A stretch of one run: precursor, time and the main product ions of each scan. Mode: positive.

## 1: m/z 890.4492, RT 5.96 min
#1 120.0807/999
#2 159.0888/867
#3 129.1017/826
#4 136.0747/785
#5 143.1184/638
#6 201.1254/583
#7 169.1313/563
#8 110.0710/524
#9 274.1375/426
#10 183.1443/400
#11 186.0793/400
#12 130.0670/395
#13 185.0882/395
#14 200.1404/390

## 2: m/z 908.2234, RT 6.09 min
#1 129.1025/999
#2 159.0910/555
#3 120.0805/439
#4 136.0749/439
#5 204.0853/338
#6 185.0879/300
#7 155.0794/296
#8 267.1373/288
#9 173.1287/286
#10 223.1061/286
#11 110.0721/276
#12 314.1335/269
#13 327.1667/263
#14 240.1282/261

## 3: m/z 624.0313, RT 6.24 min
#1 622.0295/999
#2 540.0052/130
#3 477.9885/51
#4 558.0157/40
#5 475.9934/33
#6 393.9693/33
#7 455.9867/25
#8 413.9764/23
#9 624.0313/22

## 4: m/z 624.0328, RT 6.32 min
#1 622.0298/999
#2 540.0053/115
#3 477.9888/47
#4 558.0154/36
#5 475.9920/31
#6 393.9697/31
#7 624.0326/23
#8 455.9860/22
#9 413.9761/21

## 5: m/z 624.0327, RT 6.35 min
#1 622.0299/999
#2 540.0056/127
#3 477.9884/45
#4 558.0153/40
#5 393.9695/28
#6 475.9922/26
#7 455.9862/24
#8 413.9756/23
#9 624.0333/20

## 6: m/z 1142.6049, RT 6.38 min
#1 159.0909/999
#2 251.1037/430
#3 130.0631/410
#4 159.1124/378
#5 258.1134/372
#6 201.1233/279
#7 227.0689/279
#8 136.0734/260
#9 256.0992/254
#10 110.0726/243
#11 160.0928/236
#12 688.3676/236
#13 718.3258/234
#14 168.0654/232

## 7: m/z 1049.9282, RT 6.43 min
#1 424.1983/999
#2 452.1895/762
#3 159.0907/648
#4 120.0798/565
#5 129.1025/473
#6 694.3176/443
#7 565.2753/438
#8 136.0778/330
#9 263.1021/300
#10 197.1263/247
#11 566.2740/235
#12 204.0890/230
#13 266.1145/230
#14 411.1714/221

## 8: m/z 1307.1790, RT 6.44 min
#1 159.0921/999
#2 272.1698/217
#3 200.1385/210
#4 393.1393/173
#5 130.0655/166
#6 300.1696/160
#7 250.1180/156
#8 514.2667/155
#9 136.0749/153
#10 262.1017/141
#11 278.1125/137
#12 183.1123/133
#13 251.1024/132
#14 244.0935/130

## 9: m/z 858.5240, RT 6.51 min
#1 129.1018/999
#2 136.0753/864
#3 110.0712/483
#4 120.0801/448
#5 159.0907/432
#6 130.0652/353
#7 227.1007/238
#8 223.1076/213
#9 183.1483/181
#10 199.1068/169
#11 173.1284/148
#12 186.1219/145
#13 404.1654/143
#14 267.1089/138

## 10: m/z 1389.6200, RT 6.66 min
#1 136.0759/999
#2 284.1229/821
#3 120.0808/777
#4 129.1017/626
#5 730.8836/325
#6 189.1223/316
#7 263.0841/292
#8 685.1096/290
#9 649.5919/287
#10 731.1476/283
#11 383.1982/270
#12 191.1148/264
#13 622.0113/250
#14 110.0723/246

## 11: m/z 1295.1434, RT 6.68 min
#1 120.0806/999
#2 284.1247/739
#3 129.1038/610
#4 136.0747/535
#5 201.1230/436
#6 713.1233/436
#7 204.0821/413
#8 841.7464/399
#9 913.1601/377
#10 731.1569/371
#11 152.0538/367
#12 730.8931/365
#13 649.3689/361
#14 875.1287/332

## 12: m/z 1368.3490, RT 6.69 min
#1 129.1023/999
#2 136.0755/900
#3 120.0799/740
#4 284.1235/736
#5 189.1245/533
#6 684.8533/406
#7 254.1488/378
#8 185.1258/360
#9 143.1161/330
#10 280.1666/330
#11 656.3348/330
#12 684.6082/328
#13 285.1240/315
#14 183.0778/309

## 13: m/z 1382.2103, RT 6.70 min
#1 120.0819/999
#2 189.1227/768
#3 129.1018/636
#4 284.1234/621
#5 143.1177/511
#6 136.0751/509
#7 298.1680/335
#8 685.1025/329
#9 213.0866/318
#10 644.8406/312
#11 656.3470/312
#12 197.0724/290
#13 638.0912/284
#14 110.0719/276

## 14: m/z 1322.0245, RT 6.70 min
#1 120.0807/999
#2 136.0756/673
#3 284.1252/558
#4 226.1566/542
#5 285.1274/390
#6 169.0946/388
#7 875.1014/384
#8 656.8348/382
#9 211.1419/376
#10 110.0699/374
#11 102.0529/336
#12 101.0688/332
#13 129.1025/332
#14 132.1010/317

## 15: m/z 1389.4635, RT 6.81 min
#1 120.0799/999
#2 284.1234/610
#3 129.1014/438
#4 136.0748/365
#5 164.1178/317
#6 189.1227/275
#7 285.1238/262
#8 185.1246/242
#9 1361.5867/239
#10 624.8214/237
#11 685.1007/234
#12 143.1167/230
#13 347.1698/226
#14 656.8441/224

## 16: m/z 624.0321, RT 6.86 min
#1 622.0298/999
#2 540.0054/118
#3 477.9879/51
#4 558.0166/38
#5 475.9921/35
#6 393.9696/31
#7 455.9865/25
#8 331.9529/20

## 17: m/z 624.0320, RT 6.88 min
#1 622.0298/999
#2 540.0049/115
#3 477.9882/48
#4 558.0154/39
#5 475.9934/27
#6 393.9682/27
#7 455.9865/24

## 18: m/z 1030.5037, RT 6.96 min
#1 159.0917/999
#2 120.0804/705
#3 129.1008/545
#4 344.1631/545
#5 245.0938/480
#6 136.0745/372
#7 364.1461/362
#8 104.0567/356
#9 347.2286/334
#10 413.1806/309
#11 204.0864/288
#12 667.8240/286
#13 274.0927/279
#14 475.2912/279

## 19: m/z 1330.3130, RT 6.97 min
#1 120.0820/999
#2 129.1024/524
#3 136.0734/507
#4 284.1208/500
#5 226.1533/414
#6 110.0705/383
#7 138.0528/359
#8 656.8242/340
#9 244.0903/300
#10 912.8104/300
#11 421.2141/285
#12 203.1298/283
#13 219.1157/272
#14 152.0587/270

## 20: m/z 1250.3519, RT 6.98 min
#1 120.0805/999
#2 129.1024/527
#3 136.0742/374
#4 138.0549/310
#5 684.8654/225
#6 185.0957/212
#7 678.3311/212
#8 245.0738/206
#9 186.0766/199
#10 185.1272/196
#11 284.1211/193
#12 656.3571/187
#13 130.0505/183
#14 585.1177/183

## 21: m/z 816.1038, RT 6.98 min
#1 129.1008/999
#2 120.0793/771
#3 136.0743/515
#4 157.0958/492
#5 110.0729/440
#6 231.1120/409
#7 213.1584/404
#8 240.1298/375
#9 300.1492/350
#10 343.1897/331
#11 187.0750/326
#12 130.0638/321
#13 296.1981/321
#14 242.1476/318

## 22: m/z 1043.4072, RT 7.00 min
#1 120.0807/999
#2 136.0778/966
#3 244.0917/925
#4 214.1134/573
#5 195.0749/473
#6 422.1609/440
#7 227.0991/438
#8 274.0916/435
#9 225.1058/410
#10 129.1021/399
#11 246.1067/394
#12 209.1379/391
#13 302.0922/369
#14 357.1388/369

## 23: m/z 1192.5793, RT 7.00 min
#1 129.1013/999
#2 244.0925/986
#3 120.0804/915
#4 470.2191/765
#5 357.1415/699
#6 229.0794/537
#7 104.0515/534
#8 201.1199/511
#9 204.0853/508
#10 219.1135/506
#11 191.1024/491
#12 213.0857/491
#13 246.1080/491
#14 284.1239/427

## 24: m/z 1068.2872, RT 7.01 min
#1 129.1020/999
#2 136.0740/441
#3 120.0811/365
#4 244.0945/313
#5 451.1650/301
#6 230.1162/255
#7 357.1719/251
#8 141.1043/237
#9 786.3458/233
#10 249.1540/227
#11 167.0849/218
#12 227.1705/216
#13 586.3057/214
#14 258.1040/212

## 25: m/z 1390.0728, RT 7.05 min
#1 244.0904/999
#2 357.1387/827
#3 120.0797/562
#4 357.1778/499
#5 470.2189/463
#6 581.2447/447
#7 229.0827/420
#8 260.1017/368
#9 136.0741/365
#10 226.0789/358
#11 245.0929/356
#12 246.1086/356
#13 442.2313/356
#14 458.1899/343

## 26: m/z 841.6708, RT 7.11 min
#1 129.1017/999
#2 136.0744/532
#3 110.0719/507
#4 120.0819/381
#5 159.0921/357
#6 186.0855/296
#7 143.0782/240
#8 215.1365/231
#9 214.1648/222
#10 212.1025/212
#11 197.1301/208
#12 91.0536/191
#13 672.3530/188
#14 201.1215/185

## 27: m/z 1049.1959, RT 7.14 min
#1 129.1025/999
#2 159.0912/490
#3 136.0757/398
#4 120.0796/354
#5 201.1231/320
#6 110.0713/311
#7 240.1429/290
#8 211.1443/258
#9 250.1223/251
#10 213.1592/247
#11 104.0506/241
#12 185.1647/241
#13 186.1250/241
#14 219.1454/239

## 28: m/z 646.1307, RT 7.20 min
#1 646.1337/999
#2 644.0175/339
#3 587.1113/285
#4 424.2298/161
#5 129.1059/126
#6 197.1346/124
#7 630.2037/123
#8 541.0194/119
#9 120.0793/118
#10 189.1241/118
#11 353.1343/116
#12 227.1353/112
#13 375.1585/112
#14 395.0192/112

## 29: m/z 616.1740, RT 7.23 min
#1 616.1745/999
#2 557.1609/482
#3 558.1623/165
#4 614.1812/142
#5 498.1453/65
#6 543.1439/45
#7 555.1729/42
#8 557.2864/40
#9 558.0103/29
#10 436.0158/27
#11 357.0261/27
#12 318.9979/26
#13 556.1668/24
#14 559.1616/24

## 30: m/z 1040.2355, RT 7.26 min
#1 136.0750/999
#2 120.0801/709
#3 129.1025/573
#4 244.0922/405
#5 110.0712/342
#6 284.1949/326
#7 1020.5792/306
#8 907.4853/276
#9 235.0233/268
#10 454.2272/262
#11 313.1838/253
#12 204.1336/241
#13 183.1086/240
#14 240.1287/238

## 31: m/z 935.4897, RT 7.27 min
#1 120.0817/999
#2 129.1025/927
#3 136.0750/657
#4 110.0712/539
#5 159.0889/515
#6 616.1821/492
#7 216.0973/392
#8 167.0805/336
#9 258.1064/330
#10 183.1471/312
#11 157.1026/287
#12 226.1197/285
#13 328.1612/283
#14 139.0848/271

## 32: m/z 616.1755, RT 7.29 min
#1 616.1754/999
#2 557.1624/432
#3 558.1652/152
#4 614.1797/71
#5 498.1511/42
#6 559.1667/40
#7 555.1660/31
#8 543.1495/17
#9 499.1517/13
#10 556.1708/13

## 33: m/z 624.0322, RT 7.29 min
#1 622.0296/999
#2 540.0051/111
#3 477.9881/45
#4 558.0154/39
#5 475.9930/25
#6 624.0312/23
#7 393.9692/22

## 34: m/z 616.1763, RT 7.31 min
#1 616.1763/999
#2 557.1622/442
#3 558.1653/156
#4 614.1787/72
#5 559.1680/38
#6 498.1496/38
#7 555.1659/35
#8 556.1680/17
#9 499.1518/15
#10 543.1438/10

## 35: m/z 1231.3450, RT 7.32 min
#1 615.1678/999
#2 616.1720/550
#3 571.1754/418
#4 1231.3491/383
#5 572.1890/293
#6 204.0832/185
#7 617.1738/170
#8 129.1016/156
#9 1229.3408/117
#10 138.0522/116
#11 136.0727/110
#12 278.1094/102
#13 120.0803/92
#14 618.1833/87

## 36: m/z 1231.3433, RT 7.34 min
#1 615.1688/999
#2 616.1720/855
#3 571.1746/406
#4 1231.3488/281
#5 120.0808/242
#6 617.1794/234
#7 138.0538/196
#8 129.1026/193
#9 498.1432/186
#10 212.1002/148
#11 213.0868/124
#12 614.1766/122
#13 187.1061/121
#14 616.2717/118

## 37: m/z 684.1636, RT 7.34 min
#1 656.1701/999
#2 521.1381/701
#3 594.1695/528
#4 498.1488/379
#5 638.1515/329
#6 595.1683/319
#7 657.1714/309
#8 522.1392/298
#9 579.1436/284
#10 596.1669/267
#11 613.1765/175
#12 656.2460/156
#13 213.0966/150
#14 552.1729/145

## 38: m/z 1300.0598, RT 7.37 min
#1 204.1337/999
#2 522.1321/810
#3 129.1021/781
#4 631.3369/746
#5 1020.5687/639
#6 794.4008/585
#7 907.4833/559
#8 244.0894/557
#9 187.1052/519
#10 908.4898/519
#11 120.0818/516
#12 1091.6067/516
#13 136.0748/506
#14 315.1295/465

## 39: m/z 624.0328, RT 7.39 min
#1 622.0293/999
#2 540.0053/112
#3 477.9873/52
#4 558.0152/42
#5 393.9706/32
#6 455.9868/30
#7 475.9936/29
#8 413.9771/21

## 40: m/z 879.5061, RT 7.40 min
#1 129.1018/999
#2 120.0792/537
#3 110.0719/460
#4 616.1837/453
#5 102.0562/442
#6 371.1546/360
#7 226.1181/344
#8 242.1494/334
#9 136.0749/325
#10 213.0826/309
#11 159.0766/284
#12 617.1729/277
#13 212.1014/268
#14 243.1304/264

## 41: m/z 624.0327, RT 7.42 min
#1 622.0292/999
#2 540.0060/128
#3 477.9889/56
#4 558.0154/42
#5 475.9938/31
#6 393.9689/30
#7 455.9867/27
#8 624.0315/22

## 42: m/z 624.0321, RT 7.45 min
#1 622.0293/999
#2 540.0049/133
#3 477.9884/59
#4 558.0153/38
#5 475.9910/38
#6 393.9691/37
#7 455.9869/23
#8 624.0329/23
#9 331.9544/22
#10 415.9710/21
#11 413.9754/21

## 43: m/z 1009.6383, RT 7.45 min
#1 120.0803/999
#2 136.0758/808
#3 326.1695/671
#4 794.4009/610
#5 315.1275/594
#6 244.0919/486
#7 183.1492/405
#8 129.1013/380
#9 204.1325/374
#10 907.4840/316
#11 314.1154/306
#12 284.1948/300
#13 242.1486/280
#14 217.0640/277

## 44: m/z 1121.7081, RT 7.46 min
#1 315.1277/999
#2 120.0801/954
#3 326.1714/881
#4 794.4030/807
#5 136.0758/793
#6 183.1490/641
#7 314.1151/628
#8 244.0922/619
#9 454.2274/612
#10 204.1337/598
#11 907.4872/491
#12 1091.5997/478
#13 129.1024/466
#14 242.1484/408

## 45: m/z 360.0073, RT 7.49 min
#1 358.2270/999
#2 343.2055/128
#3 342.2031/106
#4 195.8252/102
#5 277.1357/99
#6 135.1143/95
#7 161.0031/89
#8 310.9933/88
#9 133.0634/86
#10 343.2536/82
#11 152.9964/76
#12 257.0806/75
#13 302.1154/73
#14 152.9028/72

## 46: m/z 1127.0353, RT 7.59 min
#1 204.1335/999
#2 120.0795/721
#3 315.1312/716
#4 129.1016/645
#5 136.0756/602
#6 242.1470/508
#7 1021.5657/498
#8 794.4078/495
#9 284.1953/476
#10 244.0910/475
#11 183.1465/427
#12 908.4945/404
#13 631.3370/394
#14 171.1146/389

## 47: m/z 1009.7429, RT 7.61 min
#1 136.0752/999
#2 120.0794/825
#3 244.0927/547
#4 315.1307/531
#5 183.1487/491
#6 204.1330/450
#7 326.1701/433
#8 129.1003/425
#9 794.3995/385
#10 314.1141/350
#11 121.0839/341
#12 454.2263/312
#13 242.1490/301
#14 221.1299/274

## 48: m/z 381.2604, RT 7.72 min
#1 381.2597/999
#2 171.0636/408
#3 173.0764/140
#4 152.8882/102
#5 331.2138/95
#6 332.2182/73
#7 201.0134/70
#8 268.9202/65
#9 309.1208/63
#10 318.9162/62
#11 140.9995/61
#12 207.1067/60
#13 361.9935/60
#14 296.1951/59

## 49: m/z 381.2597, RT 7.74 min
#1 381.2605/999
#2 171.0616/501
#3 295.2015/172
#4 247.9381/150
#5 136.0586/147
#6 301.8839/136
#7 132.9282/131
#8 201.1205/125
#9 97.9902/118
#10 164.0873/114
#11 331.9864/114
#12 241.0877/110
#13 205.9184/108
#14 173.0787/107

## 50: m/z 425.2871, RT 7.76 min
#1 425.2850/999
#2 215.0872/984
#3 313.1997/242
#4 331.2188/238
#5 217.1034/156
#6 179.0493/141
#7 379.3244/141
#8 295.1957/133
#9 176.0775/128
#10 233.0541/120
#11 181.0578/118
#12 333.0049/117
#13 296.2020/115
#14 295.8327/110

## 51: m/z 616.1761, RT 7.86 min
#1 616.1743/999
#2 557.1595/464
#3 558.1638/181
#4 540.0036/126
#5 557.2139/92
#6 437.1988/87
#7 477.9968/80
#8 119.0860/67
#9 152.0611/67
#10 415.9758/63
#11 339.9325/60
#12 308.9601/59
#13 476.2272/59
#14 556.1668/59

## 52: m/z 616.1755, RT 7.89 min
#1 616.1757/999
#2 557.1620/293
#3 558.1650/130
#4 614.1736/103
#5 539.9890/85
#6 375.2935/69
#7 269.9395/67
#8 561.1821/67
#9 361.0940/60
#10 512.9634/57
#11 323.8588/56
#12 335.1812/56
#13 242.1413/55
#14 342.9701/55

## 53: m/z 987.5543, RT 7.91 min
#1 138.0569/999
#2 120.0828/769
#3 159.0895/431
#4 204.0860/380
#5 144.0629/351
#6 130.0665/289
#7 469.2455/287
#8 329.1802/284
#9 555.7986/284
#10 129.1039/276
#11 168.0644/276
#12 229.1164/270
#13 167.0329/254
#14 366.1475/252

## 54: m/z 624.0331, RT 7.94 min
#1 622.0293/999
#2 540.0042/115
#3 477.9875/45
#4 558.0142/33
#5 393.9702/29
#6 475.9917/24
#7 624.0319/24
#8 455.9844/24

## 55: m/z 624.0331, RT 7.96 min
#1 622.0291/999
#2 540.0044/112
#3 477.9878/43
#4 558.0150/41
#5 393.9700/31
#6 475.9919/27
#7 455.9872/26
#8 624.0318/22

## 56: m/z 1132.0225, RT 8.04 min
#1 255.0972/999
#2 273.1071/845
#3 669.3077/751
#4 386.1902/636
#5 120.0801/595
#6 515.2335/468
#7 598.2729/421
#8 616.2767/312
#9 129.1020/281
#10 358.1975/274
#11 687.3173/234
#12 189.0686/227
#13 387.1926/225
#14 126.0563/219

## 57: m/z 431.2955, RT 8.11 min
#1 431.2958/999
#2 155.0859/147
#3 362.9129/126
#4 226.0760/125
#5 135.0831/101
#6 342.8153/101
#7 198.9332/99
#8 337.2024/99
#9 319.1824/94
#10 133.0652/93
#11 143.9820/93
#12 234.9361/91
#13 384.1555/91
#14 249.0660/90

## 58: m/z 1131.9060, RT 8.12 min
#1 386.1897/999
#2 255.0970/781
#3 273.1076/781
#4 669.3049/622
#5 120.0797/552
#6 598.2730/483
#7 616.2739/428
#8 129.1006/424
#9 687.3142/404
#10 515.2327/377
#11 243.1315/295
#12 1028.5415/261
#13 302.1435/250
#14 320.1064/248

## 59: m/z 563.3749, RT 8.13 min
#1 563.3730/999
#2 184.0738/135
#3 254.9509/82
#4 263.1956/72
#5 238.1123/71
#6 161.0661/67
#7 158.9691/65
#8 425.9675/65
#9 426.7267/65
#10 301.1486/63
#11 391.4243/63
#12 468.8665/63
#13 561.3466/63
#14 335.9676/61

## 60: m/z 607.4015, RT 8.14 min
#1 607.4026/999
#2 447.1780/85
#3 351.1908/80
#4 184.0711/79
#5 490.2379/74
#6 486.0176/72
#7 277.9005/71
#8 271.0410/68
#9 378.0670/68
#10 391.9121/67
#11 545.1838/66
#12 561.1347/66
#13 371.9391/65
#14 414.9586/65

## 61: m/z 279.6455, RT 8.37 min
#1 177.1267/999
#2 151.1111/657
#3 184.0740/498
#4 124.9990/485
#5 162.9451/469
#6 145.1025/448
#7 104.1082/363
#8 105.0733/346
#9 149.0239/328
#10 163.1111/321
#11 95.0850/280
#12 129.0685/274
#13 119.0869/243
#14 95.0486/236

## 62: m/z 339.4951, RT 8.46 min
#1 186.2192/999
#2 200.2014/713
#3 95.0939/372
#4 296.1642/309
#5 220.0526/300
#6 201.2247/295
#7 136.9248/291
#8 138.9886/286
#9 133.0657/281
#10 154.9448/281
#11 336.8864/281
#12 149.9433/277
#13 255.8277/277
#14 131.9240/268

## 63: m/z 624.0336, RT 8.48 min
#1 622.0287/999
#2 540.0045/116
#3 477.9875/51
#4 558.0151/37
#5 393.9695/36
#6 475.9919/31
#7 455.9863/30
#8 624.0309/27
#9 413.9746/21

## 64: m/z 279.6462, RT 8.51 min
#1 184.0721/999
#2 162.9447/717
#3 136.9302/512
#4 104.1064/489
#5 112.9903/439
#6 125.0008/402
#7 180.9578/340
#8 135.9214/310
#9 118.9200/298
#10 192.9570/240
#11 154.9437/232
#12 198.9663/227
#13 139.0261/218
#14 149.0222/208

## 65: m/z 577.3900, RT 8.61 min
#1 577.3910/999
#2 314.2774/88
#3 146.9773/74
#4 313.2751/66
#5 184.0723/58
#6 241.0968/42
#7 104.1050/42
#8 240.0991/36
#9 459.2494/31
#10 118.9233/27
#11 333.2951/27
#12 355.0382/27
#13 227.0365/26
#14 331.2161/26

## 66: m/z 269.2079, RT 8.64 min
#1 136.9300/999
#2 154.9418/283
#3 210.9664/246
#4 172.9517/233
#5 118.9216/159
#6 192.9552/146
#7 266.1318/139
#8 176.9886/132
#9 205.1632/119
#10 159.9958/114
#11 161.9553/110
#12 212.9656/110
#13 175.9535/109
#14 190.9649/109

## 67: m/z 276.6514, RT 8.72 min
#1 136.9307/999
#2 180.9558/881
#3 162.9445/834
#4 184.0723/764
#5 112.9921/491
#6 196.9264/396
#7 118.9204/327
#8 135.9196/320
#9 192.9544/320
#10 170.9238/317
#11 198.9685/298
#12 154.9393/241
#13 150.0505/231
#14 125.0044/225

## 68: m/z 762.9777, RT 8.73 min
#1 104.1065/999
#2 459.2458/825
#3 518.3186/467
#4 515.3133/218
#5 515.8108/210
#6 478.3261/197
#7 519.3214/179
#8 460.2526/176
#9 496.3369/162
#10 146.9833/121
#11 485.7746/118
#12 184.0725/116
#13 516.3140/111
#14 313.2743/75

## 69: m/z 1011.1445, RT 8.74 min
#1 518.3199/999
#2 104.1070/353
#3 459.2480/350
#4 519.3228/218
#5 460.2509/58
#6 496.3415/46
#7 184.0727/30
#8 510.3563/23
#9 478.3256/21

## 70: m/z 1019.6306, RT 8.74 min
#1 496.3391/999
#2 184.0733/473
#3 104.1068/382
#4 519.3237/346
#5 518.3211/283
#6 520.3259/261
#7 459.2473/241
#8 497.3418/195
#9 460.2481/184
#10 1015.6660/114
#11 258.1104/93
#12 653.3546/90
#13 105.1111/89
#14 478.3290/79

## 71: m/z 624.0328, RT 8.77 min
#1 622.0291/999
#2 540.0048/111
#3 477.9879/53
#4 558.0146/52
#5 393.9690/37
#6 475.9922/28
#7 624.0307/21
#8 415.9711/21
#9 455.9865/21
#10 413.9757/20

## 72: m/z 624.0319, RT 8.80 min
#1 622.0295/999
#2 540.0057/107
#3 477.9886/56
#4 393.9692/38
#5 558.0152/36
#6 475.9930/34
#7 455.9880/32
#8 624.0324/26
#9 413.9751/25
#10 415.9691/21

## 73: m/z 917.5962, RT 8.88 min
#1 480.3053/999
#2 339.2882/901
#3 438.2960/577
#4 481.3107/241
#5 340.2903/237
#6 462.2956/227
#7 439.2979/209
#8 266.2831/163
#9 420.2845/131
#10 284.2937/121
#11 308.2921/106
#12 482.3556/106
#13 421.2895/97
#14 155.0106/80

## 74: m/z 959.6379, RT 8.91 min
#1 522.3536/999
#2 523.3573/276
#3 184.0728/240
#4 104.1069/112
#5 524.3573/74
#6 504.3441/39
#7 480.3426/26
#8 339.2867/20

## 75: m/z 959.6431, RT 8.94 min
#1 522.3531/999
#2 523.3562/348
#3 184.0730/224
#4 104.1071/121
#5 480.3424/94
#6 524.3618/58
#7 504.3426/44
#8 481.3436/22
#9 485.2649/21
#10 544.3389/21

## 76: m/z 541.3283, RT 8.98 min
#1 485.2623/999
#2 104.1071/352
#3 146.9809/207
#4 339.2898/197
#5 486.2655/110
#6 184.0707/65
#7 504.3436/62
#8 441.2359/48
#9 475.2146/36
#10 163.0126/34
#11 511.7853/33
#12 240.0984/30
#13 254.9970/25
#14 321.2061/24

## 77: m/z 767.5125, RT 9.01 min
#1 767.5101/999
#2 104.1047/53
#3 129.1049/48
#4 560.3095/44
#5 159.0898/39
#6 339.2887/38
#7 522.3614/35
#8 544.3320/35
#9 485.2550/33
#10 513.1026/32
#11 408.1397/31
#12 578.7921/31
#13 430.0508/31
#14 452.1756/31

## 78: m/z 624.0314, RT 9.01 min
#1 622.0289/999
#2 540.0050/122
#3 477.9880/55
#4 558.0147/38
#5 455.9869/26
#6 393.9697/25
#7 475.9923/23
#8 415.9710/23
#9 331.9521/22
#10 624.0320/21
#11 413.9745/21

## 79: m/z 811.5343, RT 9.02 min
#1 811.5381/999
#2 544.3345/379
#3 104.1065/288
#4 184.0758/239
#5 129.1009/185
#6 120.0801/123
#7 485.2580/118
#8 259.0948/88
#9 520.7493/87
#10 545.3289/84
#11 541.3429/82
#12 102.0955/79
#13 362.1707/77
#14 367.2158/77

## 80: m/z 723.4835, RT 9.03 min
#1 723.4841/999
#2 622.0293/31
#3 184.0743/28
#4 219.1482/27
#5 505.7940/26
#6 431.7467/25
#7 177.1128/25
#8 545.3508/24
#9 485.2612/23
#10 508.7816/23
#11 318.2313/21
#12 228.1069/21
#13 270.9591/21
#14 463.2278/21

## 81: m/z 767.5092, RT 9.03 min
#1 767.5077/999
#2 104.1071/96
#3 184.0745/96
#4 501.2356/93
#5 440.2010/86
#6 544.3416/86
#7 747.5500/78
#8 229.1016/76
#9 569.2768/71
#10 196.1701/65
#11 485.2614/64
#12 507.7271/64
#13 702.8848/64
#14 101.0753/63

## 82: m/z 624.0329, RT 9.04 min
#1 622.0295/999
#2 540.0052/107
#3 477.9876/50
#4 558.0153/38
#5 475.9921/29
#6 393.9694/27
#7 624.0307/25
#8 455.9871/23
#9 413.9758/22
#10 415.9709/21
#11 331.9529/20

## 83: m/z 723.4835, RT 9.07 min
#1 723.4843/999
#2 185.0755/98
#3 168.1064/75
#4 622.0323/73
#5 157.0986/71
#6 341.0434/67
#7 102.0694/65
#8 442.1799/61
#9 524.3068/61
#10 556.6935/60
#11 405.2693/59
#12 300.1833/58
#13 503.7351/58
#14 474.2185/57

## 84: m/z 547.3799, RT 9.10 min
#1 547.3801/999
#2 184.0724/102
#3 477.2368/29
#4 485.2595/26
#5 459.2145/22
#6 441.2069/22
#7 133.0885/15
#8 185.0784/13
#9 340.2877/13
#10 339.2928/12
#11 146.9801/12
#12 544.3345/11
#13 501.2266/10
#14 242.9677/10

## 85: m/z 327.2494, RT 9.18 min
#1 327.2487/999
#2 169.1002/108
#3 237.0675/81
#4 197.0648/78
#5 284.9716/67
#6 183.1134/66
#7 304.9827/64
#8 135.0842/63
#9 115.0577/61
#10 213.0704/61
#11 289.2167/61
#12 291.1197/61
#13 226.0372/60
#14 207.1295/59

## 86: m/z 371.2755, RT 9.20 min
#1 371.2751/999
#2 323.1257/45
#3 159.0543/43
#4 247.9723/39
#5 255.8435/37
#6 309.1730/37
#7 253.1450/36
#8 217.0815/35
#9 247.9316/35
#10 298.0074/35
#11 149.0707/34
#12 316.9950/33
#13 190.0217/32
#14 179.9680/30

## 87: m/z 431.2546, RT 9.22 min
#1 169.0254/999
#2 112.9987/395
#3 116.9632/109
#4 305.7294/109
#5 95.0842/106
#6 213.9475/104
#7 161.1367/100
#8 147.1182/98
#9 188.0076/97
#10 386.1527/97
#11 114.0009/94
#12 303.2356/93
#13 388.1534/93
#14 344.1635/91

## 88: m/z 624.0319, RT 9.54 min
#1 622.0286/999
#2 540.0046/125
#3 477.9875/50
#4 558.0146/42
#5 475.9918/30
#6 455.9882/28
#7 393.9698/27
#8 624.0333/20

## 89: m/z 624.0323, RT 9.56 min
#1 622.0290/999
#2 540.0054/114
#3 477.9883/48
#4 558.0148/42
#5 393.9693/32
#6 475.9939/30
#7 455.9854/25
#8 624.0341/23
#9 413.9755/21

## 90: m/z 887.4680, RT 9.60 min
#1 466.3278/999
#2 294.3142/213
#3 887.4744/198
#4 312.3227/150
#5 448.3179/96
#6 467.3277/91
#7 313.2721/88
#8 837.4300/76
#9 392.2907/69
#10 449.3157/60
#11 155.0087/60
#12 447.2446/59
#13 423.2849/55
#14 575.2045/52

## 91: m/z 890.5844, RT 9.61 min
#1 466.3275/999
#2 467.3305/262
#3 294.3143/226
#4 448.3178/153
#5 312.3258/150
#6 469.2272/78
#7 295.3193/66
#8 155.0090/62
#9 392.2886/58
#10 313.3270/55
#11 449.3202/53
#12 468.3356/43
#13 423.2828/35
#14 142.0276/34

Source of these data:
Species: Homo sapiens
Instrument: maXis
Run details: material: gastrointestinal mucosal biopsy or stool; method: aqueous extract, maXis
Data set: Human dataset
MassIVE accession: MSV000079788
